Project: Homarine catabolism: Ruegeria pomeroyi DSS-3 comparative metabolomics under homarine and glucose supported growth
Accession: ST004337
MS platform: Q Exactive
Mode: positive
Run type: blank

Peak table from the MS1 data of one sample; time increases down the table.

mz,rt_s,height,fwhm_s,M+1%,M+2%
273.254,97,8.2e4,21,-,-
318.155,97,8.0e4,15,-,-
230.212,97,7.6e4,18,-,-
460.311,97,7.2e4,15,-,-
370.244,97,6.8e4,13,-,-
442.229,97,6.7e4,25,-,-
261.110,97,6.1e4,7,-,-
226.862,97,5.4e4,7,-,-
173.081,98,1.4e5,9,-,-
310.231,98,1.0e5,14,-,-
266.211,98,1.0e5,19,-,-
452.213,98,1.0e5,19,-,-
169.086,98,8.1e4,14,-,-
416.285,98,7.4e4,12,-,-
109.065,98,7.0e4,7,-,-
444.281,98,6.9e4,14,-,-
262.165,98,6.4e4,12,-,-
107.071,98,6.3e4,12,-,-
490.322,98,6.3e4,16,-,-
125.096,98,6.1e4,11,-,-
317.159,98,5.9e4,7,-,-
172.170,98,5.3e4,17,-,-
296.207,98,1.6e5,16,-,-
394.208,98,1.1e5,9,-,-
211.133,98,1.0e5,14,-,-
384.259,98,1.0e5,15,-,-
198.149,98,8.4e4,40,-,-
116.053,98,7.4e4,19,-,-
171.102,98,6.9e4,9,-,-
532.296,98,5.3e4,8,-,-
528.265,98,4.8e4,10,-,-
179.107,98,4.1e4,16,-,-
180.159,99,1.5e5,13,-,-
342.249,99,1.2e5,13,-,-
416.249,99,1.1e5,15,-,-
214.180,99,9.5e4,19,-,-
357.152,99,7.1e4,12,-,-
228.123,99,6.5e4,13,-,-
213.112,99,5.8e4,14,-,-
408.187,99,4.8e4,10,-,-
